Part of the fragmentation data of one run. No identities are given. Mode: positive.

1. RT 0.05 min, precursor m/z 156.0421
156.042	100
113.964	49
72.938	33
131.974	29
74.097	18
130.063	13
90.948	10
115.964	5
114.967	4
108.958	3
132.959	3
123.836	2

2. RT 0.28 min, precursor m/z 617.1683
617.168	100
311.065	33
293.055	21
309.050	7
201.007	7
291.039	6
383.085	6
185.012	6
231.019	6
279.037	5
177.007	4
98.976	4
158.997	4
249.027	4
173.012	4
194.997	4
219.017	3
359.036	3

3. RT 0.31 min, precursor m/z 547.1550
311.065	100
293.054	47
547.155	18
185.012	10
173.012	7
203.023	6
221.034	5
191.022	5
158.996	4
312.068	4

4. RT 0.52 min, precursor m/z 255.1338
255.133	100
123.092	37
209.128	35
111.044	17
196.096	11
195.112	9
83.049	9
129.054	9
69.034	9
70.066	8
81.034	8
114.102	7
84.081	6
140.081	5
110.072	5
97.029	4
57.034	4
155.080	4

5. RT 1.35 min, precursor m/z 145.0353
122.019	100
84.960	12
97.008	8
145.035	4

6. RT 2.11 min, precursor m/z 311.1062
311.107	100
211.054	31
55.055	12
84.081	8
198.136	8
305.269	7

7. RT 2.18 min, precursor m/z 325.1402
325.138	100
100.076	21
190.047	21
101.060	21
296.197	16
279.133	12
129.102	8
84.081	8
200.971	8
189.854	7
85.029	7

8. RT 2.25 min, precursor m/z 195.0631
135.044	100
58.066	33
136.047	13
195.063	8
58.068	6
105.890	4

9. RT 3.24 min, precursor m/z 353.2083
139.050	100
353.207	60
196.097	24
121.040	13
335.195	8

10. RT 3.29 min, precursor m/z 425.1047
254.070	100
361.144	92
379.154	49
343.133	25
236.060	19
272.080	17
362.148	8
380.155	7
255.074	6
200.061	5

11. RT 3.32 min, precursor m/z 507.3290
507.331	100
434.706	8
471.277	7
315.780	7
344.947	7
71.902	6
130.135	6
72.993	6
94.961	5
50.981	4

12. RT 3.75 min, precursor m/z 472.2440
180.102	100
303.170	27
347.160	25
124.076	6
168.065	5
181.105	5

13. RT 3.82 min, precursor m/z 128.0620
128.062	100
82.066	10
83.050	7
67.055	5
109.102	5
55.055	5

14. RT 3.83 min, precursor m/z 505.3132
505.312	100
487.304	15
223.190	5
228.802	5
429.832	5
119.086	5
86.097	4
107.086	4
58.923	4

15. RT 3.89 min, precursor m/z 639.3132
345.155	100
224.066	72
212.066	55
389.144	38
514.233	37
346.158	12
639.316	10
140.069	9
470.240	9
435.110	8
139.997	7
112.921	6

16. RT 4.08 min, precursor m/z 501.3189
501.326	100
483.315	19
429.304	5
465.300	5
308.126	4
94.941	3
61.984	3
246.922	3
228.233	3

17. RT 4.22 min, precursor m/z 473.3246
473.328	100
109.102	18
121.101	12
81.070	12
107.086	11
95.086	8
199.147	8
173.130	8
230.105	8
335.055	7
97.066	7
156.869	7

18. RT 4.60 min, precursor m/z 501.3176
501.324	100
180.102	4
478.224	4
148.113	4
109.102	3
202.822	3
364.204	3
60.927	3
95.126	2
121.101	2
88.122	2

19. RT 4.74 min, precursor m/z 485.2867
485.283	100
467.277	25
468.274	4
107.085	3
137.080	2

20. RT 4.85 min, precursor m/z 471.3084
471.309	100
161.133	11
121.101	8
245.053	8
145.101	7
109.102	7
163.113	6
249.149	6
107.086	6
223.114	6
453.294	5
228.967	5
85.013	5
95.086	5
178.130	5
146.166	4
121.024	4
131.085	4

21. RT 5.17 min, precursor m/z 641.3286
224.066	100
337.150	61
212.066	33
315.168	19
349.149	11
338.154	6
225.069	4

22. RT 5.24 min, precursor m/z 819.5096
447.242	100
429.230	17
448.244	10
465.252	6
470.260	5

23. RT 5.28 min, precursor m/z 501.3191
501.312	100
483.308	23
445.868	6
403.898	6
262.119	6
338.263	5
95.087	5
51.031	4

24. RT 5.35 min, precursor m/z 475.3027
475.297	100
175.112	9
256.040	7
82.946	7
145.102	6
77.027	6

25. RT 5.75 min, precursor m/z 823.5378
449.258	100
431.247	46
448.244	45
447.243	39
413.239	28
467.266	19
430.234	15
429.232	9
486.672	8
450.257	7

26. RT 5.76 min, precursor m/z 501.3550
501.359	100
107.967	24
264.269	6
123.094	5
109.102	5
301.256	4
66.888	4
72.898	3
56.041	3

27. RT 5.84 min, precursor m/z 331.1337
331.134	100
325.171	5
95.086	4
239.217	4
178.783	4
92.013	3

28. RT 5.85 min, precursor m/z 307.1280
307.128	100
159.039	67
146.605	7
192.683	7
141.545	5
56.858	5
52.017	5
51.438	4

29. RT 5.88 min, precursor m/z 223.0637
223.064	100
73.921	34
58.080	33
184.883	32
87.981	30
199.998	30
50.899	26

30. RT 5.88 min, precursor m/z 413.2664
413.263	100
395.294	15
109.102	11
107.086	10
81.071	10
119.086	9
161.133	8
123.117	7
95.086	7
135.117	7
105.070	6
147.117	6
159.117	6
213.162	5
133.102	5
121.101	5
255.212	5
316.258	5

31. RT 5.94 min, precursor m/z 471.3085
471.307	100
453.296	14
207.137	7
103.003	7
107.085	7
207.852	7
62.998	7

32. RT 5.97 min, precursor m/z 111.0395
87.005	100
88.005	27
97.010	22
70.943	16
96.010	15
69.071	11
83.061	10
88.953	9
55.055	8
72.938	7
89.003	7
70.066	6

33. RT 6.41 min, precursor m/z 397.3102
397.308	100
95.086	17
109.102	13
145.101	13
107.086	12
379.301	12
147.117	11
81.070	11
97.102	10
199.148	10
121.102	10
161.133	10
227.180	10
173.133	9
159.117	9
133.101	9
119.086	9
185.132	9

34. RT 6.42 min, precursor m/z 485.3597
485.363	100
80.949	13
427.279	5
476.480	3
296.872	3
51.938	2

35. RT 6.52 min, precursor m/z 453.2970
115.037	100
361.275	9
200.170	5
168.197	5
382.826	5
76.890	4

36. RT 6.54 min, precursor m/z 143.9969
84.960	100
121.966	89
79.019	88
88.024	73
122.020	41
102.971	29
56.966	19
120.981	15
62.930	10
116.002	9
70.013	7
120.965	7
103.956	6
134.013	5
88.927	5
104.105	5
60.091	4
60.959	4

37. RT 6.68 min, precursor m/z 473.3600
473.364	100
152.032	25
433.258	11
354.379	8
284.087	8
382.358	8
57.044	8
102.913	7
90.873	7
51.082	5

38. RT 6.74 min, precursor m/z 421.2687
421.274	100
149.096	15
146.982	8
81.070	8
198.916	8

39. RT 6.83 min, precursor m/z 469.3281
469.329	100
447.221	16
155.011	7
189.163	4
369.424	4
94.106	3
52.931	3
67.055	2

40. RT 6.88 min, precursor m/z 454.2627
80.948	100
431.247	73
449.258	59
432.251	12
450.258	11

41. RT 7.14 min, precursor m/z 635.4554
355.216	100
337.205	31
373.226	18
635.455	10
338.210	7
356.219	6
378.234	6
561.548	4

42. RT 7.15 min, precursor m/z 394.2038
371.188	100
353.178	21
351.162	14
372.190	10
369.175	7
394.206	7
289.753	6
354.184	6

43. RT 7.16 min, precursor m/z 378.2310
355.215	100
337.205	39
373.227	14
356.220	9
286.116	6
108.115	6
118.038	5
70.054	5

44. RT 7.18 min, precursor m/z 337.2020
337.206	100
302.742	26
70.939	24
68.954	24
50.953	21

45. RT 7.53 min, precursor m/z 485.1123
485.112	100
204.918	4
299.716	4
103.055	3
81.902	3

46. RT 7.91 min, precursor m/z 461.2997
461.300	100
165.091	11
247.830	6
320.829	6

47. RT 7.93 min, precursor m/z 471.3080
471.308	100
80.948	12
375.740	7
350.075	6
460.479	5
441.069	5
172.968	5
51.936	5
50.924	4
54.907	4

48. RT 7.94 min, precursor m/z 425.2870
425.288	100
253.731	9
327.838	7
307.288	6
60.089	5
93.073	5
52.953	5

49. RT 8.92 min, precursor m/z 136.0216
136.022	100
109.076	12
107.086	6
95.061	6
119.060	4
83.978	3
95.863	3

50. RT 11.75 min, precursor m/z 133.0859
64.928	100
123.965	86
89.060	23
98.008	11
89.003	10
62.930	7
105.954	5
93.045	5
91.055	4

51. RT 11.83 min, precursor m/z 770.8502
226.952	100
158.964	54
90.977	50
362.926	12
328.190	6
91.908	6

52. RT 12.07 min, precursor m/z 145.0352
122.020	100
121.966	65
84.960	40
62.930	12
102.971	11
97.008	9
120.981	6
103.956	5

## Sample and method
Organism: Rattus norvegicus
Acquired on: Q Exactive
Preparation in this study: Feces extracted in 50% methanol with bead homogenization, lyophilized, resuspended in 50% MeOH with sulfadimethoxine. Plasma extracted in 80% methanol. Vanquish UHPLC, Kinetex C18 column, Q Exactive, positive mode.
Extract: methanol-water methanol-water (1:1)
Latitude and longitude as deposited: 42.06 N, 87.67 W
Sleep: sleep deprivation
Method: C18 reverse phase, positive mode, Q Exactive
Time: time point 3
Treatment: prebiotic diet (GOS and polydextrose)
Material: feces
Strain: Sprague Dawley
Dataset: ONR Primary - Stool and Plasma
